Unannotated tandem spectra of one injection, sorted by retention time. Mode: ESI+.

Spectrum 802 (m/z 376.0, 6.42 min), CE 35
307.9[100%];
309.0[13%]

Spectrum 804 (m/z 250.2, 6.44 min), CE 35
93.1[3%];
101.0[5%];
115.0[32%];
116.0[3%];
117.0[11%];
118.1[1%];
133.0[2%];
173.0[100%];
174.1[10%];
175.1[8%];
191.2[2%];
230.9[6%];
231.9[1%]

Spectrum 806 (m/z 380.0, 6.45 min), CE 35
309.9[14%];
310.9[40%];
311.9[100%];
312.9[12%]

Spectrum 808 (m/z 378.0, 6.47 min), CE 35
308.0[7%];
309.2[20%];
310.0[100%];
311.0[11%]

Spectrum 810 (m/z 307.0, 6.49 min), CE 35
173.1[12%];
201.9[18%];
209.2[9%];
215.6[8%];
216.5[7%];
244.0[53%];
245.0[21%];
248.8[7%];
265.1[14%];
265.9[37%];
280.0[76%];
288.1[95%];
289.0[100%];
290.1[23%]

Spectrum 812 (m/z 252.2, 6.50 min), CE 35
93.0[30%];
116.1[3%];
173.1[4%];
174.0[3%];
175.1[6%];
180.2[2%];
205.0[2%];
207.1[100%];
208.3[11%];
220.0[2%];
232.9[3%];
234.0[2%];
235.2[7%];
243.2[6%]

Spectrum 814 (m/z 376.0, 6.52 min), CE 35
307.9[100%];
308.9[14%]

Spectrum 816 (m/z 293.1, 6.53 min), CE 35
173.2[3%];
249.0[100%]

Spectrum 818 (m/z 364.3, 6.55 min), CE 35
116.0[100%];
117.1[3%];
185.0[12%];
203.2[21%];
235.1[2%];
249.0[16%];
274.2[3%];
281.7[3%];
317.1[2%];
319.1[1%];
346.0[1%]

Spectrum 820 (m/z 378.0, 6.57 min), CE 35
308.0[5%];
309.2[21%];
310.0[100%];
310.9[13%]

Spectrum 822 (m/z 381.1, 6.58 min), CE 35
201.1[4%];
219.1[4%];
311.9[100%];
313.0[16%];
314.0[8%]

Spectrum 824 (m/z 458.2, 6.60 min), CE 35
174.3[17%];
242.0[72%];
259.0[17%];
286.8[38%];
295.3[96%];
296.0[100%];
340.6[21%];
354.5[67%];
362.1[48%];
376.1[48%];
376.8[86%];
405.3[34%];
439.4[22%];
441.2[18%]

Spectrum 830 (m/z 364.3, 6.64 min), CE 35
116.1[100%];
117.2[3%];
185.1[35%];
191.2[2%];
200.5[2%];
203.0[68%];
235.2[2%];
249.1[21%];
272.3[6%];
273.2[2%];
281.5[19%];
282.2[3%];
283.2[2%]

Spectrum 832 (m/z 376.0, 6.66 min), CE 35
307.9[100%];
309.0[13%]

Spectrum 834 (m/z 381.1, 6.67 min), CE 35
201.0[5%];
219.1[7%];
311.9[100%];
313.0[17%];
314.0[10%]

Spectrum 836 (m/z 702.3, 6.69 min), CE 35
342.9[32%];
358.2[19%];
359.8[100%];
379.3[22%];
496.8[15%];
504.4[29%];
522.4[40%];
537.3[22%];
541.4[42%];
547.1[19%];
587.3[16%];
601.7[15%];
632.6[22%];
667.1[20%]

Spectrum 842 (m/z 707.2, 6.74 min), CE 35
362.4[2%];
363.4[3%];
365.1[100%];
525.0[1%];
533.4[8%];
534.2[15%];
535.2[3%];
543.1[6%];
544.1[1%]

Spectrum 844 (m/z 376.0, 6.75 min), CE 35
307.9[100%];
309.0[13%]

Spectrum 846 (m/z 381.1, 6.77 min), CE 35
201.1[3%];
219.0[1%];
312.0[100%];
313.1[14%];
314.0[13%]

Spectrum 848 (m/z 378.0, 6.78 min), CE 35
308.0[6%];
309.3[30%];
310.0[100%];
311.0[14%]

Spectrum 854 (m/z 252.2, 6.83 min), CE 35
162.0[2%];
173.0[1%];
173.9[2%];
175.1[3%];
198.2[3%];
200.2[2%];
205.0[1%];
207.1[100%];
208.2[12%];
234.0[2%];
235.0[9%];
237.1[1%];
243.0[5%];
243.6[1%]

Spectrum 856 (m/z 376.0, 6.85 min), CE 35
308.0[100%];
309.1[11%]

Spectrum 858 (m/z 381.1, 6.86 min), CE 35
201.0[1%];
219.0[1%];
311.9[100%];
312.9[13%];
314.1[13%]

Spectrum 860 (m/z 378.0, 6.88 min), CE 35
308.0[4%];
309.2[23%];
310.0[100%];
311.1[12%]

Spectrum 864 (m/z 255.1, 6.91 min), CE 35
123.1[100%];
124.1[7%];
125.1[1%];
126.4[1%]

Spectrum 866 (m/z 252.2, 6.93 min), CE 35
116.2[1%];
173.9[2%];
175.1[2%];
197.2[1%];
198.1[4%];
199.0[2%];
200.2[4%];
207.1[100%];
208.1[11%];
221.1[1%];
233.2[2%];
234.9[18%];
242.1[2%];
243.1[2%]

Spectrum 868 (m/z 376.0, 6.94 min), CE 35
307.9[100%];
308.9[13%]

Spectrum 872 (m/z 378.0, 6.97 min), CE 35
307.9[4%];
309.1[19%];
309.9[100%];
310.9[13%]

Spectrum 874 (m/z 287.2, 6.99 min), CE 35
191.2[47%];
199.0[19%];
227.0[15%];
232.5[19%];
237.2[18%];
241.1[19%];
254.2[15%];
266.0[34%];
266.9[36%];
269.0[82%];
270.2[25%];
277.1[19%];
278.3[100%];
279.1[58%]

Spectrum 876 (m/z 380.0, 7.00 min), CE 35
309.9[21%];
311.0[40%];
311.9[100%];
312.9[11%];
361.2[1%]

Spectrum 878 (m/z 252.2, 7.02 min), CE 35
173.1[2%];
175.1[4%];
176.1[1%];
199.1[1%];
207.1[100%];
208.1[10%];
210.2[1%];
233.1[2%];
234.2[2%];
235.1[3%];
242.1[2%];
243.0[3%]

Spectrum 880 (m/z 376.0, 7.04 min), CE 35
307.9[100%];
308.9[13%]

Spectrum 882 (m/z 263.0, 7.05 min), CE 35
130.1[3%];
148.2[11%];
176.2[3%];
185.0[11%];
186.3[2%];
187.0[11%];
199.1[3%];
203.1[9%];
217.1[12%];
227.0[31%];
228.0[21%];
244.4[12%];
245.1[100%];
246.1[15%]

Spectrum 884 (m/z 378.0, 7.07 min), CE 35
307.9[5%];
309.1[23%];
309.9[100%];
310.9[12%]

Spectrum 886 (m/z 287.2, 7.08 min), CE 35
191.2[28%];
192.0[43%];
206.2[24%];
207.2[29%];
221.9[19%];
237.0[28%];
241.0[20%];
242.0[20%];
266.7[24%];
267.7[23%];
268.9[100%];
277.2[37%];
277.9[47%];
278.9[49%]

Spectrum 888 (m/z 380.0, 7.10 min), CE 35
310.0[16%];
311.0[42%];
311.9[100%];
312.9[13%]

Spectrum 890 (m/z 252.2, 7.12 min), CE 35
156.2[1%];
173.1[2%];
174.4[2%];
175.1[4%];
178.2[1%];
185.0[2%];
207.1[100%];
208.2[11%];
233.1[2%];
234.1[3%];
235.0[5%];
236.1[1%];
243.7[1%];
244.8[1%]

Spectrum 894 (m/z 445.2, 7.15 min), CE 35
132.2[2%];
201.1[2%];
245.1[100%];
246.1[10%];
314.2[5%];
358.1[2%]

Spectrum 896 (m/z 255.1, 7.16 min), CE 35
123.1[100%];
124.1[7%];
126.4[1%];
127.1[1%]

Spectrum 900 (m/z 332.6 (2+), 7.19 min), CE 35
123.1[78%];
124.0[8%];
136.1[4%];
152.1[17%];
170.1[42%];
171.2[4%];
232.2[6%];
314.0[10%];
315.1[5%];
524.0[45%];
525.1[12%];
541.9[100%];
543.0[22%];
544.1[5%]

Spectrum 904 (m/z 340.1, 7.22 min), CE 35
157.0[6%];
171.0[7%];
175.0[47%];
177.0[11%];
188.9[29%];
210.1[4%];
211.0[4%];
242.0[5%];
243.0[4%];
251.3[10%];
286.9[14%];
304.7[23%];
321.9[100%];
323.0[13%]

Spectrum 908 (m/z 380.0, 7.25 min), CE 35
130.2[5%];
173.2[1%];
291.7[2%];
293.0[2%];
310.0[27%];
311.0[42%];
312.0[100%];
313.0[9%];
321.1[1%];
361.0[1%]

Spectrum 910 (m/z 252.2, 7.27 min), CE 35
90.1[2%];
173.2[1%];
174.1[2%];
175.0[5%];
176.9[2%];
197.3[2%];
207.1[100%];
208.1[11%];
220.7[2%];
233.0[10%];
234.1[5%];
235.1[2%];
242.4[3%];
243.1[2%]

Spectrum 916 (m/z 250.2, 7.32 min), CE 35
88.1[2%];
101.0[5%];
115.0[37%];
116.0[4%];
117.0[15%];
133.2[2%];
173.0[100%];
174.1[12%];
175.0[9%];
177.1[2%];
191.2[2%];
231.1[8%];
232.1[2%];
233.2[4%]

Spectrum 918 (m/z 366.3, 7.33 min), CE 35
173.1[3%];
185.0[3%];
193.0[8%];
203.2[5%];
249.0[100%];
250.1[5%];
271.0[10%];
277.2[6%];
278.3[5%];
279.1[6%];
304.9[4%];
346.9[6%];
347.9[2%];
349.1[7%]

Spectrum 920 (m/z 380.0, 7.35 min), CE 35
219.1[5%];
284.1[5%];
291.4[1%];
292.1[2%];
293.0[2%];
309.9[14%];
311.0[38%];
311.9[100%];
313.0[12%];
321.0[2%]

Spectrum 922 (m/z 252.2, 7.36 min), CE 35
117.1[1%];
118.2[1%];
173.1[2%];
174.2[2%];
175.1[4%];
177.1[2%];
195.2[1%];
197.2[2%];
207.1[100%];
208.2[8%];
233.0[12%];
234.1[3%];
235.0[2%];
243.3[2%]

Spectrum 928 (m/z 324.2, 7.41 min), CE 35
118.1[42%];
207.1[100%];
208.1[7%];
212.2[3%];
261.0[3%];
263.1[3%];
268.2[50%];
269.2[9%];
279.0[4%];
282.0[3%];
305.0[9%];
306.1[3%];
307.1[2%];
316.3[3%]

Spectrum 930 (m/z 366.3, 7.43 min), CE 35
173.1[4%];
203.2[1%];
249.0[100%];
250.0[7%];
271.1[2%];
279.1[2%];
280.1[1%];
305.0[1%];
349.1[2%]

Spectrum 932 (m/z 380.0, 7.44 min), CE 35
219.0[7%];
284.1[1%];
310.0[19%];
311.0[41%];
312.0[100%];
313.0[12%]

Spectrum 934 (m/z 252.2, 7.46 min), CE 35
118.2[2%];
154.3[11%];
155.1[3%];
162.9[2%];
172.9[3%];
175.1[4%];
184.0[19%];
184.7[3%];
205.1[3%];
207.0[100%];
208.0[13%];
233.0[6%];
234.0[3%];
235.1[3%]

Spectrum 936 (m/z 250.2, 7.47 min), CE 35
101.0[4%];
115.1[32%];
116.1[3%];
117.0[12%];
133.0[2%];
154.0[17%];
173.0[100%];
174.0[9%];
174.9[8%];
176.9[3%];
183.2[4%];
184.1[3%];
231.0[6%];
241.1[2%]

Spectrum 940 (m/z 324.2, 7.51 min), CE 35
118.1[40%];
207.1[100%];
208.1[6%];
233.0[11%];
261.0[23%];
263.0[7%];
268.2[57%];
269.2[10%];
276.9[10%];
278.9[9%];
286.9[7%];
304.9[25%];
306.0[4%];
316.3[5%]

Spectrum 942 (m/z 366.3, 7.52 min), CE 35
173.1[2%];
249.1[100%];
250.1[6%];
270.9[2%];
305.1[1%];
347.0[4%];
348.1[1%];
349.0[1%]

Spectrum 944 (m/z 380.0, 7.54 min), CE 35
130.2[1%];
202.1[1%];
219.1[13%];
292.2[1%];
310.0[28%];
311.0[47%];
312.0[100%];
313.0[14%];
336.0[2%];
361.2[1%];
363.0[4%]

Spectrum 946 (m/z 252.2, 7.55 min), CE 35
115.2[2%];
154.1[8%];
154.8[10%];
156.1[2%];
174.1[2%];
175.1[4%];
183.8[18%];
184.8[3%];
195.0[2%];
197.2[2%];
207.1[100%];
208.2[13%];
233.1[7%];
235.0[5%]

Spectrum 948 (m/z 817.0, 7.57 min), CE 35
242.0[5%];
344.1[8%];
346.1[13%];
348.0[5%];
437.9[36%];
439.2[11%];
440.0[100%];
441.1[16%];
442.0[34%];
457.6[10%];
531.9[5%];
534.0[17%];
536.1[6%];
619.2[5%]

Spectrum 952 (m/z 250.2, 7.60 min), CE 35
101.1[6%];
115.0[27%];
116.1[3%];
117.1[10%];
132.9[2%];
154.0[21%];
154.9[3%];
173.0[100%];
174.0[10%];
175.0[7%];
183.0[7%];
184.2[2%];
231.0[6%];
232.0[1%]

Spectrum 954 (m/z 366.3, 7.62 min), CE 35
173.1[3%];
185.1[1%];
203.2[2%];
249.0[100%];
250.1[3%];
271.1[2%];
279.1[1%];
305.0[1%];
347.0[5%];
349.0[3%]

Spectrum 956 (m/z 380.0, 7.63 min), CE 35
202.1[1%];
219.2[9%];
310.0[17%];
310.9[42%];
312.0[100%];
312.9[13%];
336.1[1%];
362.9[2%]

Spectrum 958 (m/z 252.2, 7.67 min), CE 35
115.1[2%];
131.3[2%];
154.3[17%];
155.2[2%];
174.2[2%];
175.1[4%];
177.1[2%];
183.3[4%];
184.0[14%];
195.1[3%];
207.1[100%];
208.0[14%];
233.1[4%];
235.1[2%]

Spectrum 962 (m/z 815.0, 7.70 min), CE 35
242.2[9%];
344.0[20%];
345.9[19%];
437.9[100%];
438.9[18%];
440.0[87%];
441.1[8%];
442.1[19%];
455.6[8%];
457.6[7%];
532.0[12%];
534.0[13%];
617.1[6%];
619.1[4%]

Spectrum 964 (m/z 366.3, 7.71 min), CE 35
173.0[3%];
185.2[2%];
203.1[4%];
249.0[100%];
250.1[2%];
271.1[3%];
279.0[2%];
280.1[1%];
305.1[5%];
321.0[2%];
331.1[1%];
347.0[9%];
348.1[2%];
349.1[3%]

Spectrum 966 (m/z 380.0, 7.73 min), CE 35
219.1[10%];
310.0[18%];
311.1[54%];
312.0[100%];
313.0[13%];
335.9[2%];
363.0[2%]

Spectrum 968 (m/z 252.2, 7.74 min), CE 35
131.4[2%];
154.3[11%];
155.2[3%];
172.9[2%];
175.0[3%];
183.4[1%];
184.1[15%];
184.8[4%];
204.9[2%];
207.1[100%];
208.1[11%];
233.1[3%];
235.0[4%];
241.6[1%]

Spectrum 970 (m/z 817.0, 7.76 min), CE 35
242.1[6%];
344.0[11%];
346.0[16%];
348.0[8%];
437.9[36%];
439.2[12%];
440.0[100%];
441.0[17%];
442.0[38%];
455.6[6%];
457.4[13%];
459.6[7%];
534.0[13%];
619.1[8%]

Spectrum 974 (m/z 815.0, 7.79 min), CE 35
242.1[9%];
343.9[17%];
346.0[18%];
438.0[77%];
439.0[14%];
440.0[100%];
441.1[9%];
442.0[14%];
455.8[11%];
457.4[7%];
532.0[11%];
533.3[6%];
534.0[10%];
617.2[8%]

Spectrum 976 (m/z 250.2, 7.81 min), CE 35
101.0[6%];
115.0[34%];
116.2[4%];
117.1[12%];
131.1[2%];
132.9[2%];
154.0[27%];
173.0[100%];
174.0[10%];
175.1[8%];
183.2[2%];
184.2[2%];
231.0[4%];
241.0[2%]

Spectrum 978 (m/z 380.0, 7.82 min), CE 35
202.0[1%];
219.1[8%];
309.9[16%];
311.0[41%];
311.9[100%];
312.9[11%];
363.2[1%]

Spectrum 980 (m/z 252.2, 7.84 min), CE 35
153.9[4%];
154.8[6%];
164.5[1%];
175.0[3%];
184.0[9%];
184.8[2%];
197.1[2%];
205.0[2%];
207.1[100%];
208.1[9%];
210.0[2%];
232.9[2%];
233.8[2%];
235.1[2%]

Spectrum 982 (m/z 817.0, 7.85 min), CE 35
343.9[12%];
346.0[14%];
348.0[9%];
438.0[46%];
439.2[14%];
439.9[100%];
440.9[20%];
441.9[46%];
455.5[6%];
457.5[8%];
532.0[6%];
534.0[15%];
536.0[6%];
619.1[7%]

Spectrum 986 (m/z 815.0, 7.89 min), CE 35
242.2[11%];
343.9[17%];
345.6[8%];
346.2[10%];
438.0[100%];
439.3[30%];
440.0[91%];
440.9[10%];
442.0[24%];
455.4[7%];
457.6[7%];
532.0[14%];
534.0[15%];
617.2[7%]

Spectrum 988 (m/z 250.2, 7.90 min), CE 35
101.0[5%];
115.0[30%];
116.0[2%];
117.1[12%];
133.0[2%];
154.1[8%];
162.9[2%];
173.0[100%];
174.0[9%];
175.1[8%];
204.7[2%];
208.0[1%];
231.0[6%];
241.2[2%]

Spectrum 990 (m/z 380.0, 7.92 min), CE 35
219.1[6%];
277.0[1%];
309.9[19%];
310.9[39%];
312.0[100%];
313.1[12%]

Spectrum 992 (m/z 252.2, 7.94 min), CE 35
154.0[2%];
154.7[4%];
164.9[2%];
174.1[2%];
175.1[2%];
184.0[8%];
197.1[1%];
207.1[100%];
208.1[11%];
210.0[3%];
211.1[1%];
211.9[1%];
233.2[3%];
235.3[2%]

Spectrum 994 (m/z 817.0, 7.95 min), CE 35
242.1[9%];
244.2[5%];
344.0[14%];
346.0[20%];
348.1[8%];
438.0[45%];
439.0[8%];
440.0[100%];
441.0[18%];
441.9[41%];
457.4[10%];
532.0[8%];
534.0[14%];
619.2[7%]

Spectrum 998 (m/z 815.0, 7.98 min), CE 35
242.2[13%];
344.0[19%];
346.0[16%];
438.0[100%];
439.2[22%];
440.0[98%];
441.0[10%];
441.9[20%];
455.5[10%];
457.4[9%];
532.0[18%];
533.9[15%];
617.0[8%];
619.3[8%]

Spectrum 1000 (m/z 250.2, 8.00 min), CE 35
101.0[6%];
115.0[31%];
116.2[3%];
117.0[13%];
132.9[2%];
154.0[5%];
173.0[100%];
174.0[10%];
175.0[8%];
184.1[3%];
191.1[2%];
204.8[3%];
208.0[1%];
231.1[5%]

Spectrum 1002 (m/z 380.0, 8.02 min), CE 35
130.1[1%];
219.1[6%];
277.1[1%];
310.0[30%];
311.0[41%];
312.0[100%];
313.0[13%]

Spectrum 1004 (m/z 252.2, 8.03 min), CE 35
154.3[3%];
165.0[1%];
173.1[2%];
174.2[2%];
175.1[3%];
184.1[18%];
197.2[2%];
207.1[100%];
208.1[10%];
209.9[2%];
211.0[2%];
211.9[2%];
233.1[2%];
235.0[2%]

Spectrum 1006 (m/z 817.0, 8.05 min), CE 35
242.1[6%];
344.0[12%];
346.0[18%];
348.0[9%];
438.0[44%];
439.1[11%];
439.9[100%];
440.9[19%];
441.9[38%];
457.7[8%];
532.0[6%];
534.0[13%];
535.9[6%];
619.0[8%]

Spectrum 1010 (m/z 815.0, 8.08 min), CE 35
242.2[9%];
344.1[17%];
346.0[13%];
438.0[100%];
439.0[18%];
440.0[98%];
441.0[11%];
442.0[14%];
455.6[9%];
457.6[11%];
532.0[14%];
533.9[15%];
617.1[7%];
619.1[9%]

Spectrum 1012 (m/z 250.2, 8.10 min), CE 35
101.1[6%];
115.0[32%];
116.1[3%];
117.1[16%];
133.0[1%];
154.1[3%];
159.1[1%];
173.0[100%];
174.0[11%];
175.0[7%];
184.1[3%];
191.2[1%];
231.0[6%];
232.1[2%]

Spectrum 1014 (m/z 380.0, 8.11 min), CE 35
219.2[5%];
277.2[1%];
310.0[17%];
311.0[45%];
312.0[100%];
313.0[12%]

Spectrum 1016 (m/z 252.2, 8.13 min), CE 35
155.0[1%];
164.9[2%];
166.9[1%];
173.0[1%];
175.1[4%];
184.1[10%];
207.0[100%];
208.0[10%];
210.0[1%];
212.0[1%];
233.0[1%];
235.1[1%]

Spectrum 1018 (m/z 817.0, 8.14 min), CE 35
242.2[6%];
244.1[5%];
344.0[9%];
346.0[13%];
348.1[8%];
437.9[37%];
439.1[11%];
440.0[100%];
441.0[16%];
442.1[41%];
457.7[10%];
532.0[8%];
533.9[14%];
619.2[5%]

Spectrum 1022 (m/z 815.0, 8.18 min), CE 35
242.1[7%];
341.9[5%];
344.0[19%];
346.1[16%];
437.9[100%];
439.1[22%];
440.0[87%];
441.0[13%];
441.9[15%];
455.7[10%];
457.6[10%];
531.9[17%];
534.0[14%];
619.1[6%]

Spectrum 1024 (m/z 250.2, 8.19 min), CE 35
101.1[7%];
114.9[30%];
116.0[3%];
117.0[9%];
132.9[1%];
154.1[2%];
173.0[100%];
174.0[11%];
175.0[6%];
184.2[2%];
191.1[1%];
230.9[4%];
232.1[2%]

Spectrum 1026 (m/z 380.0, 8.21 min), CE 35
219.2[5%];
276.9[1%];
309.9[15%];
311.0[41%];
311.9[100%];
313.0[12%]

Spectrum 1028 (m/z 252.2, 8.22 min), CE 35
154.3[3%];
165.0[1%];
174.2[2%];
175.1[3%];
184.1[4%];
207.1[100%];
208.1[12%];
208.9[1%];
209.9[2%];
211.1[1%];
233.1[3%];
234.2[1%];
235.1[2%]

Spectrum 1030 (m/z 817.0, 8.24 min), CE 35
242.1[7%];
343.9[12%];
346.1[14%];
348.1[7%];
438.0[47%];
439.0[6%];
440.0[100%];
441.0[14%];
442.0[32%];
442.9[5%];
457.6[8%];
534.1[13%];
536.0[6%];
619.1[8%]

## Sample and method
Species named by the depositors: Lotus japonicus
Mass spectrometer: LTQ-FT (Thermo Fisher Scientific)
Sample: organism: Lotus japonicus; tissue: leaf; ecotype: B-129
Study: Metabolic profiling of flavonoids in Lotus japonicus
